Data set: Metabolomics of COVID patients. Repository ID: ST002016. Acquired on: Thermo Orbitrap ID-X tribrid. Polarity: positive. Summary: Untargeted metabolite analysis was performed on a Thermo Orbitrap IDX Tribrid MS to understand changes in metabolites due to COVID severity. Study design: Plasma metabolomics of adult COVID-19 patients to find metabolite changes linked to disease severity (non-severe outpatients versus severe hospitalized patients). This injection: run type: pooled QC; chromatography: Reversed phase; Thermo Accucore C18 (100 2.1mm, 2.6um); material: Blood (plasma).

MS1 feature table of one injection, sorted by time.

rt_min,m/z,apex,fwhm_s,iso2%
1.65,466.0569,2.1e5,10,-
1.65,162.0583,2.0e5,5,-
1.65,231.9751,1.5e5,11,-
1.66,119.0856,9.1e5,55,-
1.66,178.0863,4.2e5,7,-
1.66,235.0853,4.1e5,8,-
1.66,235.1015,2.3e5,24,-
1.66,230.9902,2.1e5,9,-
1.66,275.1602,1.9e5,6,-
1.66,210.0608,1.6e5,5,-
1.67,74.0966,4.9e5,3,-
1.67,247.1288,1.9e5,7,-
1.68,184.0580,1.5e5,6,-
1.69,131.0533,1.2e6,10,-
1.69,475.0519,5.3e5,12,-
1.69,259.0925,3.7e5,8,-
1.69,190.1186,1.9e5,5,-
1.70,239.2248,6.8e5,6,-
1.70,235.0855,4.0e5,13,-
1.70,262.0396,2.8e5,12,-
1.70,130.0527,2.3e5,8,-
1.70,85.0480,1.9e5,12,-
1.70,343.1611,1.7e5,5,-
1.71,118.0864,1.0e6,33,-
1.71,214.0024,7.6e5,12,-
1.71,228.0979,6.3e5,5,-
1.71,72.0810,5.4e5,4,-
1.71,162.0761,4.9e5,10,-
1.71,144.0655,1.9e5,9,-
1.71,120.0656,1.9e5,6,-
1.72,329.3236,1.1e6,70,-
1.72,107.0493,5.9e5,11,-
1.72,134.0448,2.9e5,29,-
1.72,175.0237,2.5e5,13,-
1.72,322.0770,2.3e5,10,-
1.72,248.9918,1.8e5,7,-
1.73,111.0078,5.2e5,11,-
1.73,212.0077,2.3e5,10,-
1.73,241.2220,2.0e5,6,-
1.73,320.1817,1.8e5,7,-
1.73,215.0163,1.8e6,13,-
1.73,139.0026,8.9e5,12,-
1.73,288.0041,3.4e5,20,-
1.73,147.0288,2.7e5,13,-
1.73,130.0530,1.9e5,7,-
1.73,417.0464,1.5e5,7,-
1.74,129.0183,1.3e6,11,-
1.74,294.0957,4.7e5,9,-
1.74,276.9868,3.8e5,12,-
1.74,157.0131,3.3e5,11,-
1.74,230.9813,1.8e5,11,-
1.75,114.0551,7.3e5,10,-
1.75,244.0140,1.7e5,25,-
1.76,69.0701,8.4e5,2,-
1.77,192.0689,1.7e5,7,-
1.80,143.1179,2.5e5,4,-
1.81,410.2537,1.8e5,11,-
1.81,502.1147,1.7e5,16,-
1.82,324.1292,3.7e5,12,-
1.83,223.0207,4.3e5,8,-
1.83,233.1133,3.1e5,6,-
1.83,95.0858,2.1e5,6,-
1.83,273.1083,2.1e5,3,-
1.83,361.0627,2.1e5,6,-
1.84,158.1176,1.1e6,5,-
1.84,262.1287,7.1e5,5,-
1.85,142.0248,1.7e6,6,-
1.85,132.0947,2.0e5,13,-
1.85,207.0126,1.9e5,4,-
1.86,170.0328,5.6e5,6,-
1.86,221.0923,2.4e5,5,-
1.86,191.0177,2.0e5,6,-
1.87,337.0642,1.4e6,5,-
1.87,132.1081,3.3e5,3,-
1.87,141.0408,1.6e5,8,-
1.88,132.0988,1.3e6,2,-
1.88,375.0109,1.9e5,7,-
1.89,132.0991,1.3e6,6,-
1.89,252.9882,5.9e5,9,-
1.89,87.0937,4.3e5,12,-
1.89,300.1305,2.3e5,7,-
1.89,173.5355,1.9e5,4,-
1.89,228.0981,1.6e5,6,-
1.89,468.1587,1.6e5,7,-
1.89,305.0744,1.7e5,6,-
1.89,110.0351,1.7e5,6,-
1.90,138.0429,1.5e6,6,-
1.90,119.0354,1.6e5,7,-
1.91,273.0845,5.4e5,5,-
1.92,133.0990,8.6e5,7,-
1.92,100.0759,4.1e5,10,-
1.92,159.0278,2.4e5,5,-
1.93,86.0981,9.1e5,8,-
1.93,311.3130,3.4e5,47,-
1.95,477.1040,5.1e5,8,-
1.96,154.0839,2.4e5,7,-
1.96,132.1089,2.2e5,6,-
1.96,468.1094,1.7e5,10,-
1.96,312.1211,1.7e5,5,-
1.96,115.0504,1.7e5,7,-
1.97,84.9600,1.8e6,5,-
1.97,101.0235,2.5e5,8,-
1.97,133.1080,2.0e5,3,-
1.97,195.0322,1.8e5,8,-
1.97,293.0802,1.7e5,10,-
1.98,98.9844,8.6e5,4,-
1.98,174.9915,2.4e5,7,-
1.98,419.0986,1.8e5,4,-
1.99,293.0882,5.9e5,5,-
2.00,166.0724,9.2e5,5,-
2.00,146.0812,5.0e5,7,-
2.00,200.1282,3.9e5,7,-
2.01,279.1592,7.3e5,533,-
2.01,111.0078,2.4e5,11,-
2.01,168.0179,1.7e5,8,-
2.02,124.0281,8.0e5,2,-
2.02,129.0183,4.3e5,14,-
2.02,124.9911,4.3e5,3,-
2.02,69.0337,2.1e5,8,-
2.03,337.0147,4.8e5,12,-
2.03,147.0474,1.7e5,4,-
2.04,133.0334,1.1e6,5,-
2.04,176.0518,6.0e5,5,-
2.04,265.0217,4.8e5,8,-
2.04,293.1106,3.8e5,12,-
2.04,335.0287,3.7e5,8,-
2.04,265.0595,3.5e5,7,-
2.04,188.1281,3.2e5,9,-
2.04,115.0229,3.1e5,3,-
2.04,90.0152,2.9e5,5,-
2.04,228.0755,2.7e5,4,-
2.04,229.0384,2.6e5,6,-
2.04,235.0850,2.5e5,3,-
2.04,220.0416,2.1e5,8,-
2.04,235.1016,1.5e5,12,-
2.05,351.0962,1.6e6,6,-
2.05,205.0642,1.1e6,5,-
2.05,293.0884,9.1e5,9,-
2.05,293.0551,5.8e5,8,-
2.05,143.0016,4.7e5,7,-
2.05,330.3270,2.5e5,41,-
2.05,233.0601,2.5e5,5,-
2.05,211.0278,2.2e5,5,-
2.05,127.0390,2.1e5,15,-
2.05,253.0664,1.8e5,4,-
2.05,81.0099,1.8e5,7,-
2.06,124.0281,1.1e6,4,-
2.06,127.0367,8.7e5,7,-
2.06,231.0840,8.1e5,6,-
2.06,369.0689,5.9e5,5,39
2.06,344.0140,3.1e5,13,-
2.06,267.0172,1.9e5,7,-
2.07,203.0227,3.8e5,7,-
2.07,85.0286,3.5e5,13,-
2.07,345.0258,2.5e5,7,-
2.08,371.0199,1.4e6,12,8
2.08,161.0121,1.7e5,6,-
2.08,392.0510,1.6e5,7,-
2.09,116.0707,1.5e6,4,-
2.09,131.0856,2.2e5,9,-
2.09,274.0600,1.7e5,5,-
2.10,293.1078,9.4e5,47,-
2.10,293.1059,5.6e5,43,-
2.10,294.0958,5.6e5,12,-
2.10,154.0475,4.8e5,5,-
2.10,317.0561,3.8e5,11,-
2.10,235.0995,3.4e5,16,-
2.10,208.0639,3.4e5,7,-
2.10,235.0981,3.0e5,11,-
2.11,90.0552,6.0e5,6,-
2.11,240.9785,2.3e5,10,-
2.11,208.9753,1.8e5,7,-
2.12,293.0886,8.2e5,11,-
2.12,132.0656,6.2e5,8,-
2.12,369.0245,2.0e5,10,-
2.13,116.0707,1.3e6,18,-
2.13,131.0816,3.9e5,21,-
2.13,367.9912,1.7e5,8,-
2.14,160.0605,1.1e6,26,-
2.14,235.1187,2.9e5,4,-
2.14,96.0446,2.3e5,8,-
2.15,87.0443,1.5e6,5,-
2.15,196.0716,3.4e5,5,-
2.15,173.1285,2.1e5,6,-
2.15,272.0699,1.6e5,3,-
2.15,372.0235,1.5e5,4,-
2.16,215.1390,6.3e5,6,-
2.16,201.1234,2.6e5,7,-
2.16,306.1549,1.6e5,3,-
2.17,91.0544,1.1e6,2,-
2.17,231.1452,4.2e5,4,-
2.17,237.0870,3.7e5,5,-
2.17,229.1184,2.2e5,6,-
2.17,129.0659,1.8e5,9,-
2.18,95.0493,1.6e6,2,-
2.18,235.0854,3.6e5,14,-
2.18,130.0864,2.5e5,4,-
2.18,233.1496,1.7e5,3,-
2.19,204.1231,6.7e5,34,-
2.19,186.1124,4.2e5,5,-
